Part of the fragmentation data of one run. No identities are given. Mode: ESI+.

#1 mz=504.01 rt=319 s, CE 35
162.02 51
323.51 38
348.29 55
374.57 53
389.86 34
404.84 418
444.95 93
462.60 999
467.56 34
478.08 35
479.27 42
481.20 48
485.03 110
486.25 71

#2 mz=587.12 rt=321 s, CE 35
292.92 14
390.99 156
488.86 999
489.96 15

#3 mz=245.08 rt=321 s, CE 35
147.13 999
202.94 421
204.03 122
220.74 16
226.16 32

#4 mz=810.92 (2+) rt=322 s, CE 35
665.91 268
666.70 96
680.14 999
680.94 125
722.34 126
736.35 731
737.06 944
788.18 217
1065.60 105
1066.65 137
1164.56 283
1165.58 214
1166.56 105
1221.69 184

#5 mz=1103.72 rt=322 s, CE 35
339.26 81
485.33 147
486.28 110
607.44 158
632.36 76
647.51 270
665.32 999
666.35 321
667.43 109
892.47 169
1043.39 311
1044.35 157
1083.64 177
1084.58 156

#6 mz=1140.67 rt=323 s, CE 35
879.55 19
1010.65 39
1011.60 22
1053.70 32
1054.73 25
1081.61 999
1082.68 547
1083.66 223
1084.74 47
1111.69 32
1121.72 403
1122.67 260
1123.62 101
1124.58 20

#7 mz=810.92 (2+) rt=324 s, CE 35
665.82 74
666.64 95
680.11 563
681.13 117
722.33 51
722.95 100
736.62 999
737.55 167
788.03 131
793.35 77
1065.50 91
1164.59 164
1165.57 90
1221.69 82

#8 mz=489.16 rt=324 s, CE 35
147.21 120
292.47 62
293.19 220
332.81 75
334.89 60
343.00 202
351.97 106
352.82 72
354.01 66
391.11 999
392.04 80
404.72 64
405.86 343
443.98 50

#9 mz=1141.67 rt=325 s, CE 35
914.53 17
1010.49 54
1011.57 28
1053.70 30
1081.64 999
1082.69 642
1083.66 234
1084.62 79
1111.69 29
1112.64 20
1121.66 385
1122.66 246
1123.68 108
1124.73 25

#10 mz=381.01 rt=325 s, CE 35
212.95 38
282.93 35
296.85 318
310.08 36
311.25 186
312.03 999
313.01 105
314.11 103
362.17 42

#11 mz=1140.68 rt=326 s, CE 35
914.60 24
1010.73 47
1011.64 22
1053.85 45
1054.82 25
1081.62 999
1082.71 571
1083.69 245
1084.75 56
1111.69 25
1121.68 400
1122.69 225
1123.70 99
1124.66 30

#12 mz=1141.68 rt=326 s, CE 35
914.56 22
1010.67 42
1011.54 54
1053.68 27
1081.60 999
1082.69 633
1083.69 258
1084.71 48
1085.68 27
1111.76 40
1121.69 392
1122.72 202
1123.70 99
1124.77 25

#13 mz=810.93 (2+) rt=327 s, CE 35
642.60 225
665.92 165
680.14 552
681.04 70
722.70 179
726.95 81
736.66 999
737.59 211
787.90 94
788.52 88
793.57 140
1065.49 75
1164.54 174
1165.61 87

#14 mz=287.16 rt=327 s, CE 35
122.95 999
125.14 183
157.30 75
175.10 71
185.09 297
199.44 78
202.77 58
223.95 390
239.98 191
241.04 52
241.99 120
243.95 111
244.95 128
269.34 120

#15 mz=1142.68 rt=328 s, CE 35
1011.76 48
1012.66 21
1054.68 43
1055.77 20
1082.11 230
1082.81 999
1083.73 414
1084.70 163
1085.66 24
1112.72 37
1122.67 444
1123.63 178
1124.70 62
1125.56 14

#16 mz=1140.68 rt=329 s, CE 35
879.58 21
1010.57 47
1011.75 26
1053.67 41
1054.62 23
1081.68 999
1082.65 622
1083.64 241
1084.76 81
1111.57 21
1121.66 467
1122.69 224
1123.70 116
1124.74 23

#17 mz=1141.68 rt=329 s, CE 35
1010.56 54
1011.50 36
1053.65 28
1054.64 22
1081.67 999
1082.67 606
1083.66 221
1084.67 77
1085.73 21
1111.75 25
1121.67 345
1122.72 234
1123.71 102
1124.75 33

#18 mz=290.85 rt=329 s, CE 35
123.02 29
206.84 999
208.01 20

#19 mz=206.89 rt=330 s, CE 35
122.93 999

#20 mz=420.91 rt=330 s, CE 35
374.93 999
402.12 13

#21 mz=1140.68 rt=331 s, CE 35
1010.63 53
1011.64 32
1053.58 32
1054.72 28
1081.62 999
1082.69 563
1083.73 199
1084.78 67
1092.52 20
1111.67 30
1121.72 382
1122.71 222
1123.72 120
1124.71 37

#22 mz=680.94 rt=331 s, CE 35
319.09 217
383.08 121
401.01 273
402.19 46
406.91 57
419.99 28
436.95 254
438.98 86
455.02 41
500.89 73
518.94 999
520.05 85
568.95 156
637.96 122

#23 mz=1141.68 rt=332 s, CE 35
914.62 22
1010.59 35
1011.59 35
1053.64 25
1054.67 21
1081.67 999
1082.64 638
1083.68 253
1084.69 74
1111.64 34
1121.69 370
1122.70 212
1123.68 126
1124.82 27

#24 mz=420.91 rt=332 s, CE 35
374.89 999
401.16 17
402.08 34

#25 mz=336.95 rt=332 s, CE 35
156.94 113
174.95 550
216.89 23
246.93 18
276.93 82
318.97 999
319.98 43

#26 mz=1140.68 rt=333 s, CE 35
914.61 18
1010.53 59
1011.61 18
1053.59 41
1054.62 26
1081.72 999
1082.68 506
1083.64 218
1084.68 77
1111.65 17
1121.67 382
1122.66 231
1123.68 63
1124.79 22

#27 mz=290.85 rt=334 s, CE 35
123.07 31
206.90 999
208.01 24

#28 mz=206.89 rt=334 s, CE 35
122.97 999
123.88 13

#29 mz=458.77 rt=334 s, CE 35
206.98 144
290.81 999
291.88 17
338.76 24
348.14 14
368.83 12
374.19 39
374.79 289
398.86 65

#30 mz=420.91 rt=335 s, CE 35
334.96 18
336.28 16
337.01 35
347.12 19
348.04 30
374.97 999
401.11 49
402.16 80
403.23 10

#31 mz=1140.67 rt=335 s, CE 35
1010.63 39
1011.61 17
1012.71 12
1053.82 38
1054.82 22
1081.69 999
1082.72 513
1083.69 162
1084.71 55
1111.69 21
1121.74 391
1122.69 178
1123.71 71
1124.76 19

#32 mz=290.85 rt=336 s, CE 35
123.00 26
206.89 999
208.01 21

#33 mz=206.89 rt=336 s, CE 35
122.98 999
123.93 15

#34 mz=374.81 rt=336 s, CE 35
212.94 18
255.00 11
290.80 999
308.02 148
314.97 16

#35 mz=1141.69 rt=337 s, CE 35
879.52 16
1010.53 52
1011.58 44
1053.66 28
1055.80 19
1081.66 999
1082.69 653
1083.73 268
1084.67 55
1111.65 22
1121.67 390
1122.65 227
1123.64 114
1124.61 25

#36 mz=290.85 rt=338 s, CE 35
123.03 26
206.90 999
208.02 26

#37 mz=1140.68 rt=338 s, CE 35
1010.48 55
1011.56 37
1053.62 36
1054.63 27
1081.62 999
1082.68 618
1083.64 227
1084.62 70
1111.59 25
1112.67 22
1121.64 362
1122.70 235
1123.76 115
1124.81 27

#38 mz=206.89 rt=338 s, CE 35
122.94 999

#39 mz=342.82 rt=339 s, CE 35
252.20 25
258.05 17
296.88 999
324.16 656
325.24 100
326.22 21

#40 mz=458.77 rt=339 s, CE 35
206.95 164
290.83 999
291.90 10
374.63 255
398.95 12

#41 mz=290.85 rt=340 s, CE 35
123.06 33
206.91 999
207.94 28

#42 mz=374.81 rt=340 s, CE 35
290.77 999
308.02 62

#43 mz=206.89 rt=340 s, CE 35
122.95 999
124.04 11

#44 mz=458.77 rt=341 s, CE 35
206.92 147
290.82 999
291.92 12
374.62 255

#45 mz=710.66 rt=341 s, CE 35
290.29 14
290.94 95
374.72 26
457.98 39
458.60 306
459.68 18
542.49 999
543.46 39
580.70 15
624.41 31
625.14 10
626.32 270
664.67 100

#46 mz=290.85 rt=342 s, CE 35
122.96 30
206.86 999
208.01 21

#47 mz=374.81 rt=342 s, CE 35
232.05 43
290.84 999
308.00 105

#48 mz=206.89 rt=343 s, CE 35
122.92 999
123.96 12

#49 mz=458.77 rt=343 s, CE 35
206.88 156
248.05 56
251.01 31
290.82 999
291.87 18
374.10 42
374.82 418
412.98 18
418.05 16

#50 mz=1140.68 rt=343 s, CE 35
914.52 21
1010.60 42
1011.77 19
1053.61 36
1054.69 28
1081.63 999
1082.65 569
1083.62 203
1084.72 63
1111.56 21
1121.78 389
1122.69 219
1123.67 90
1124.75 25

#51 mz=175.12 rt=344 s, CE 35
60.04 495
70.12 68
72.11 21
112.15 54
114.16 47
115.22 22
116.14 537
117.09 33
130.18 384
131.18 30
140.05 29
157.14 764
158.15 999
159.22 70

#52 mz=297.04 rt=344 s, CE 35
251.09 999

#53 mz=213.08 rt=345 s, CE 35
195.12 190
196.06 999
197.15 73

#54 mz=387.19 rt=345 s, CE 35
195.16 15
196.15 98
213.13 999
214.15 14
253.07 36

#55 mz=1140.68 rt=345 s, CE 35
879.44 18
1010.54 69
1011.57 34
1053.71 35
1054.73 27
1081.69 999
1082.67 575
1083.64 220
1084.69 65
1111.72 25
1121.62 357
1122.64 240
1123.74 97
1124.58 24

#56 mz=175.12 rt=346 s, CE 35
60.05 499
70.10 90
112.10 72
113.16 24
114.20 47
115.43 50
116.08 518
117.15 41
130.16 392
131.15 26
140.16 29
157.13 642
158.18 999
159.26 84

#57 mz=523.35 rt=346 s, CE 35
175.18 410
349.06 999
350.13 19
389.01 11

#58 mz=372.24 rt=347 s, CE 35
154.31 97
175.21 13
198.13 999
199.21 65

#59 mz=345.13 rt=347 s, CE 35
196.03 17
211.09 25
213.08 999

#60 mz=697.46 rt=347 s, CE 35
349.10 239
382.48 12
390.27 13
523.20 999
524.17 34
562.91 21
563.93 25
565.03 16
599.17 17

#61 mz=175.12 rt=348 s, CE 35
60.11 503
70.13 71
71.98 23
112.17 62
113.09 18
114.16 39
115.13 29
116.14 531
117.17 29
130.05 411
131.05 28
157.18 670
158.14 999
159.08 79

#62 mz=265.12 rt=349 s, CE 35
133.10 999

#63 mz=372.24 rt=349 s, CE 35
154.17 103
155.16 13
156.11 16
175.23 12
198.16 999
199.11 85
245.23 25

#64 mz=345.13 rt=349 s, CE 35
175.21 10
196.25 14
198.18 12
210.99 103
212.59 207
213.24 999
255.03 17
327.12 23

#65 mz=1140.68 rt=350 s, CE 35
914.46 17
1010.52 47
1011.60 36
1053.54 55
1055.76 21
1081.61 999
1082.65 606
1083.60 229
1084.69 84
1111.51 52
1121.68 392
1122.70 221
1123.70 69
1124.66 21

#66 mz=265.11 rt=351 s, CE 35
133.10 999

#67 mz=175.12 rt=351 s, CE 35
60.12 505
70.15 74
72.09 17
112.20 63
114.14 40
115.36 36
116.08 486
117.03 31
130.17 424
131.10 33
140.07 26
157.11 745
158.11 999
159.19 83

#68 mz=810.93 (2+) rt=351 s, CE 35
666.15 161
680.05 569
681.17 100
722.58 56
728.11 67
736.65 999
737.45 145
787.93 77
788.62 101
994.49 56
1065.59 47
1164.64 144
1165.61 102
1222.66 63

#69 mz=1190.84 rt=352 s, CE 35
437.48 12
665.52 45
1043.45 46
1083.62 12
1101.60 999
1102.56 25

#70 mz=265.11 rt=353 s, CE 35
133.04 999

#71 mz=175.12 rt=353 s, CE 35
60.12 503
70.11 70
72.18 27
112.08 56
114.10 37
115.12 25
116.11 499
117.10 34
130.13 398
131.19 21
140.16 36
157.16 649
158.11 999
159.09 80

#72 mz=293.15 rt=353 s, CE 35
130.05 47
147.19 999
273.32 10
274.21 13

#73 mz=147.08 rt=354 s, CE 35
101.05 17
130.07 999
131.11 47

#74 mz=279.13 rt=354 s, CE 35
130.15 21
147.19 999
260.21 16
261.19 11

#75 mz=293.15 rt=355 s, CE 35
130.16 52
147.10 999
158.05 13
273.19 25
274.17 15

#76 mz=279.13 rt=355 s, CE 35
130.03 24
133.09 30
147.09 999
148.17 37
191.12 10
204.72 22
216.25 11

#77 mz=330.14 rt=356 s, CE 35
184.12 999
196.04 21
213.02 18
285.04 10
286.16 15
294.06 14
311.09 218
312.21 46
313.07 30

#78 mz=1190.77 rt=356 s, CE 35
508.29 16
514.45 27
647.61 17
649.35 16
665.29 22
859.47 22
892.23 27
1043.42 79
1083.39 17
1099.75 11
1100.97 127
1101.65 999

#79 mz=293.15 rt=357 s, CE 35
116.05 11
130.11 46
147.06 999
159.19 10
273.09 15
274.17 40
275.24 12

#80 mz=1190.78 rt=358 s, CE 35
665.41 83
874.14 10
892.39 31
1043.55 35
1073.85 12
1101.52 999

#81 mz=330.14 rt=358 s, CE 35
156.17 20
184.11 999
196.23 79
213.16 60
222.17 25
223.12 33
242.13 21
285.22 63
286.07 217
287.04 29
294.34 53
311.12 747
312.10 196
313.14 83

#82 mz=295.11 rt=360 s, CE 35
130.11 24
147.17 21
148.07 999
207.16 39
277.16 28

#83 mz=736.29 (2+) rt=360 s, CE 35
319.85 314
322.53 77
378.00 999
383.51 492
409.54 237
514.25 362
559.17 733
560.06 902
583.07 189
698.33 176
699.50 825
716.56 826
717.37 594

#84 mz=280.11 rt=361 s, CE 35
87.07 11
90.12 11
130.10 15
133.14 689
148.04 999
191.11 18
204.78 31
215.87 10
235.18 14

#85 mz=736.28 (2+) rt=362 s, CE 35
323.40 298
496.29 210
514.23 232
716.36 999

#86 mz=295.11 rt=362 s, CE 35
130.03 24
148.11 999
207.26 14
277.16 14

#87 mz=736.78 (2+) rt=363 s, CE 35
497.23 784
520.47 281
525.98 999
559.94 864
589.09 515

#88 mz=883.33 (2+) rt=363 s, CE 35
457.35 377
557.26 380
610.56 383
807.00 999

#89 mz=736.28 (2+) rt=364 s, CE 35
300.64 257
322.90 294
450.34 881
457.05 881
560.11 999
565.21 256
698.16 158
715.96 157

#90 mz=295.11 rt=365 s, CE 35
104.13 25
130.14 29
148.06 999
207.24 13
237.12 21

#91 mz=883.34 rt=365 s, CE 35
457.27 621
610.56 561
707.26 854
707.99 343
809.23 999

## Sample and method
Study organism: Glycine max
Instrument: LTQ-FT (Thermo Fisher Scientific)
This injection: tissue: green seed; organism: Glycine max; cultivar: Tanbakuro
Data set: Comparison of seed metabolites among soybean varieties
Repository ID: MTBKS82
